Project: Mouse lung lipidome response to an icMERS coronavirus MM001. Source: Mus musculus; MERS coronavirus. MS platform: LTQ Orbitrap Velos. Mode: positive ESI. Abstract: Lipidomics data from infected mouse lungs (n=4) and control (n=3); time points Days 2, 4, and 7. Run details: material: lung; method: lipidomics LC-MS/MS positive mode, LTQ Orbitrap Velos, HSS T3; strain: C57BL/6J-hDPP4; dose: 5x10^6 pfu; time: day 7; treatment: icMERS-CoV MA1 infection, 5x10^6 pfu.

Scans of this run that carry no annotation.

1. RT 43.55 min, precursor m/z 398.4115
dominant, above 70% of base peak | 380.442
major, 30-70% | 381.401 299.144
minor, 10-30% | 255.095
trace, below 10% | 370.369 366.387 363.400 362.341 356.404 355.289 353.427 342.347 340.312 339.325 300.160 227.236 199.157 153.172

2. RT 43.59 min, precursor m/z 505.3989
dominant, above 70% of base peak | 487.500
minor, 10-30% | 488.410 449.481 447.468 377.368
trace, below 10% | 497.023 469.503 460.379 459.391 448.370 445.445 431.522 421.433 418.683 417.337 393.166 291.234 265.250

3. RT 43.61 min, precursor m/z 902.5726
dominant, above 70% of base peak | 844.628
major, 30-70% | 884.637 730.517
minor, 10-30% | 885.716 731.554 623.645 286.985
trace, below 10% | 870.681 866.765 859.811 828.464 804.854 717.888 649.721 625.583 603.568 597.717 313.324

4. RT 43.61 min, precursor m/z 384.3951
dominant, above 70% of base peak | 323.331
major, 30-70% | 366.379
minor, 10-30% | 367.355 366.323
trace, below 10% | 356.389 338.379 328.358 326.369 287.133 254.249 248.244 247.245 184.168 111.117 109.102 98.068 97.065 95.085

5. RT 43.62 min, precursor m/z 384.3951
dominant, above 70% of base peak | 366.408
major, 30-70% | 367.384 323.371
trace, below 10% | 356.435 349.364 340.327 339.325 338.296 325.325 324.391 311.232 310.280 300.327 248.240 201.166 187.182 163.205 109.138

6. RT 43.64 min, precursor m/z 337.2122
dominant, above 70% of base peak | 319.319
minor, 10-30% | 320.330 277.225 263.288 151.176 137.080 123.108 109.051
trace, below 10% | 301.207 295.153 279.317 267.220 245.288 179.178 165.025 149.161 125.155 95.112

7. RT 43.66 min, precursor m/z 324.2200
dominant, above 70% of base peak | 279.202
major, 30-70% | 306.284
minor, 10-30% | 307.356
trace, below 10% | 315.362 289.314 288.253 282.326 280.222 278.257 268.304 267.268 266.325 264.216 263.239 239.246 222.243 186.926 181.120

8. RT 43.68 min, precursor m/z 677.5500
dominant, above 70% of base peak | 184.073
minor, 10-30% | 186.078 185.077
trace, below 10% | 621.371 555.360 499.296 125.000 104.107

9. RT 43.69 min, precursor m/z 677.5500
dominant, above 70% of base peak | 184.061
major, 30-70% | 185.033
minor, 10-30% | 659.637 186.027
trace, below 10% | 658.653 621.455 555.450

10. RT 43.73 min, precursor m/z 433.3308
dominant, above 70% of base peak | 289.210 275.187
major, 30-70% | 415.468 321.072 307.375 149.079 141.120 127.127
minor, 10-30% | 416.400 323.042 293.288 85.121
trace, below 10% | 397.442 377.423 373.455 363.395 335.188 322.328

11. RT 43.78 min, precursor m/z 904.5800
dominant, above 70% of base peak | 599.664
major, 30-70% | 886.773
minor, 10-30% | 887.805 846.723 844.722 732.588 287.056
trace, below 10% | 884.477 872.576 868.784 857.719 845.722 787.969 718.984 649.555 645.607 612.668 441.423

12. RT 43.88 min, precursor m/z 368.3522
dominant, above 70% of base peak | 321.379
major, 30-70% | 333.415
minor, 10-30% | 353.002 332.399 327.300 312.356
trace, below 10% | 354.357 309.380 308.338 296.230 294.327 292.294 291.300 271.189 206.247 140.114 116.156 95.095
